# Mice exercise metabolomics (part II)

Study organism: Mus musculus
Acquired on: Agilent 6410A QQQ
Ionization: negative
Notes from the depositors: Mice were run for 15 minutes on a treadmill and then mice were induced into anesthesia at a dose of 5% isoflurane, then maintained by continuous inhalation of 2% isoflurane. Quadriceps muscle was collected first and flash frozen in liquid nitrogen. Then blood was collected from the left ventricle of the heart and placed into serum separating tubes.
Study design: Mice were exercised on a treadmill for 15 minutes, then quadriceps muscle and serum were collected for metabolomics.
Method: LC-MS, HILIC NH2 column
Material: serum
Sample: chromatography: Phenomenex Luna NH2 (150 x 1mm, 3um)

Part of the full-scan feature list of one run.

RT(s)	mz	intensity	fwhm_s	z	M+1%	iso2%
1673	257.823	1.2e3	17	-	-	-
1673	271.162	1.0e3	14	-	-	-
1673	234.001	7.8e2	6	-	-	-
1674	208.076	1.6e3	34	-	-	-
1674	211.937	1.1e3	33	-	-	-
1674	219.852	9.2e2	8	-	-	-
1674	327.022	8.6e2	21	-	-	-
1674	488.283	8.3e2	26	-	-	-
1675	136.940	2.0e3	24	-	-	-
1675	173.961	1.5e3	24	-	-	-
1675	256.240	1.1e3	11	-	-	-
1675	174.064	9.5e2	13	-	-	-
1675	489.281	8.7e2	20	-	-	-
1676	364.893	2.1e3	63	1	25	-
1676	134.898	2.0e3	24	-	-	-
1676	174.960	1.5e3	22	-	-	-
1676	214.918	1.4e3	15	-	-	-
1676	248.047	1.4e3	7	-	-	-
1676	299.823	1.0e3	11	-	-	-
1676	311.913	9.9e2	50	-	-	-
1676	160.847	8.8e2	16	-	-	-
1677	310.906	1.5e3	24	-	-	-
1677	380.979	7.5e2	13	-	-	-
1677	271.087	7.1e2	6	-	-	-
1678	470.257	6.8e2	56	-	-	-
1679	263.059	9.9e2	26	-	-	-
1679	289.914	9.5e2	25	-	-	-
1681	177.047	1.0e3	10	-	-	-
1681	515.284	7.1e2	18	-	-	-
1682	332.919	9.4e2	15	-	-	-
1682	268.905	8.0e2	24	-	-	-
1682	331.922	7.4e2	21	-	-	-
1683	352.861	7.3e2	11	-	-	-
1684	214.923	1.4e3	6	-	-	-
1684	293.182	1.1e3	12	-	-	-
1684	259.929	9.0e2	10	-	-	-
1684	474.846	6.8e2	45	-	-	-
1685	171.142	2.1e3	24	-	-	-
1685	335.911	9.6e2	6	-	-	-
1685	1040.037	9.4e2	92	-	-	-
1685	129.095	8.8e2	11	-	-	-
1685	338.902	7.7e2	13	-	-	-
1687	257.929	1.3e3	41	-	-	-
1687	209.071	1.3e3	17	-	-	-
1687	256.240	1.2e3	9	-	-	-
1687	290.911	8.3e2	13	-	-	-
1687	270.946	7.4e2	8	-	-	-
1688	287.917	1.9e3	43	-	-	-
1688	337.904	1.0e3	34	-	-	-
1688	271.160	8.4e2	8	-	-	-
1688	260.922	7.1e2	21	-	-	-
1690	193.059	1.4e3	31	-	-	-
1690	174.065	1.0e3	13	-	-	-
1690	494.972	8.2e2	57	-	-	-
1690	345.098	7.7e2	21	-	-	-
1690	268.160	7.6e2	23	-	-	-
1691	325.024	1.5e3	32	-	-	-
1691	143.112	1.5e3	24	-	-	-
1691	196.908	1.2e3	7	-	-	-
1691	275.111	8.0e2	30	-	-	-
1691	162.843	7.4e2	17	-	-	-
1692	335.907	9.6e2	30	-	-	-
1692	433.298	7.6e2	26	-	-	-
1694	171.147	1.7e3	5	-	-	-
1694	173.966	1.3e3	7	-	-	-
1694	980.291	9.8e2	12	-	-	-
1694	968.001	7.6e2	40	-	-	-
1694	219.852	7.6e2	8	-	-	-
1694	212.938	7.4e2	18	-	-	-
1695	193.063	1.4e3	6	-	-	-
1695	337.909	7.5e2	13	-	-	-
1696	195.039	7.7e2	17	-	-	-
1696	234.010	7.3e2	14	-	-	-
1697	332.921	9.1e2	11	-	-	-
1697	195.911	7.7e2	35	-	-	-
1698	330.924	1.7e3	17	-	-	-
1698	313.915	7.3e2	7	-	-	-
1698	352.861	6.8e2	4	-	-	-
1699	209.937	1.7e3	8	-	-	-
1699	174.960	1.4e3	22	-	-	-
1699	214.920	1.3e3	36	-	-	-
1699	199.809	9.7e2	47	-	-	-
1699	211.934	7.0e2	5	-	-	-
1700	134.899	2.1e3	36	-	-	-
1700	310.905	1.2e3	17	-	-	-
1700	255.828	1.2e3	20	-	-	-
1700	257.821	9.7e2	6	-	-	-
1700	274.055	9.3e2	16	-	-	-
1700	350.862	9.0e2	51	-	-	-
1700	293.180	8.8e2	6	-	-	-
1700	299.828	8.0e2	8	-	-	-
1700	253.027	6.9e2	12	-	-	-
1700	276.934	6.8e2	5	-	-	-
1701	394.977	7.8e2	16	-	-	-
1701	253.016	7.1e2	13	-	-	-
1702	259.924	9.3e2	43	-	-	-
1704	271.165	1.0e3	6	-	-	-
1705	263.060	1.2e3	27	-	-	-
1705	396.867	9.5e2	11	-	-	-
1705	515.280	7.4e2	12	-	-	-
1707	487.288	8.9e2	12	-	-	-
1708	209.940	1.6e3	11	-	-	-
1708	256.245	1.0e3	5	-	-	-
1708	280.989	9.8e2	47	-	-	-
1708	335.904	7.5e2	10	-	-	-
1709	284.276	7.5e2	13	-	-	-
1710	644.963	7.3e2	60	-	-	-
1711	325.024	1.5e3	22	-	-	-
1713	272.887	2.2e3	8	-	-	-
1713	330.921	1.8e3	6	-	-	-
1713	330.975	8.4e2	8	-	-	-
1713	160.846	7.3e2	13	-	-	-
1714	136.941	1.7e3	22	-	-	-
1714	257.930	1.1e3	42	-	-	-
1714	417.074	8.6e2	7	-	-	-
1714	289.914	8.6e2	23	-	-	-
1715	314.910	1.4e3	66	-	-	-
1715	357.002	6.9e2	22	-	-	-
1716	173.961	1.4e3	21	-	-	-
1716	199.175	1.3e3	24	-	-	-
1716	177.047	1.1e3	8	-	-	-
1716	310.910	1.0e3	18	-	-	-
1716	259.928	8.9e2	6	-	-	-
1716	326.034	6.9e2	8	-	-	-
1717	241.223	9.2e2	43	-	-	-
1717	290.915	8.2e2	34	-	-	-
1717	327.022	8.0e2	9	-	-	-
1717	299.824	7.0e2	42	-	-	-
1718	396.872	1.2e3	28	-	-	-
1718	293.180	7.0e2	15	-	-	-
1719	271.163	1.1e3	28	-	-	-
1719	173.965	9.8e2	17	-	-	-
1720	325.026	1.6e3	57	-	-	-
1721	174.965	1.3e3	8	-	-	-
1721	174.064	1.0e3	32	-	-	-
1721	417.081	9.7e2	10	-	-	-
1721	255.829	9.2e2	19	-	-	-
1721	121.034	8.6e2	27	-	-	-
1721	268.162	8.5e2	28	-	-	-
1721	274.888	7.7e2	12	-	-	-
1721	131.000	6.8e2	8	-	-	-
1722	115.081	2.0e3	45	-	-	-
1722	352.866	7.2e2	33	-	-	-
1723	171.144	1.8e3	28	-	-	-
1723	227.206	1.7e3	64	-	-	-
1723	193.059	1.6e3	38	1	24	-
1723	253.027	9.0e2	8	-	-	-
1723	297.827	7.5e2	12	-	-	-
1724	272.891	2.2e3	8	-	-	-
1724	256.241	1.3e3	16	-	-	-
1724	211.073	7.2e2	11	-	-	-
1726	330.926	1.8e3	8	-	-	-
1726	487.289	7.9e2	11	-	-	-
1727	248.049	1.3e3	37	-	-	-
1727	293.188	8.6e2	8	-	-	-
1727	366.894	8.3e2	7	-	-	-
1727	129.100	8.0e2	17	-	-	-
1727	195.914	7.3e2	13	-	-	-
1728	334.151	9.4e2	41	-	-	-
1728	329.100	8.1e2	47	-	-	-
1729	208.075	2.0e3	35	-	-	-
1729	474.841	7.6e2	9	-	-	-
1729	394.983	7.1e2	12	-	-	-
1730	195.815	1.5e3	70	-	-	-
1730	325.021	1.3e3	11	-	-	-
1730	173.962	1.2e3	50	-	-	-
1730	177.047	1.1e3	7	-	-	-
1730	257.825	9.3e2	36	-	-	-
1730	273.888	7.2e2	38	-	-	-
1731	119.033	2.1e3	16	-	-	-
1731	143.112	1.9e3	56	-	-	-
1731	337.902	8.6e2	16	-	-	-
1731	380.980	8.0e2	9	-	-	-
1732	396.868	1.2e3	12	-	-	-
1732	310.907	9.9e2	8	-	-	-
1732	230.991	9.4e2	20	-	-	-
1732	332.919	8.5e2	13	-	-	-
1733	227.204	1.5e3	6	-	-	-
1734	287.915	1.7e3	26	-	-	-
1734	982.996	1.5e3	124	-	-	-
1734	177.044	1.2e3	7	-	-	-
1734	253.019	7.5e2	6	-	-	-
1734	352.858	7.2e2	8	-	-	-
1735	115.080	1.6e3	10	-	-	-
1735	160.846	9.0e2	57	-	-	-
1735	366.890	9.0e2	8	-	-	-
1735	195.040	7.9e2	22	-	-	-
1735	190.019	7.0e2	52	-	-	-
1736	330.922	1.8e3	10	-	-	-
1737	439.120	8.5e2	37	-	-	-
1737	280.993	8.0e2	9	-	-	-
1738	235.185	1.6e3	24	-	-	-
1739	310.910	1.2e3	10	-	-	-
1739	162.845	8.1e2	33	-	-	-
1739	594.966	6.9e2	51	-	-	-
1739	331.107	6.8e2	14	-	-	-
1740	330.926	1.8e3	22	-	-	-
1740	259.927	1.0e3	25	-	-	-
1740	694.959	7.5e2	28	-	-	-
1740	253.026	7.1e2	8	-	-	-
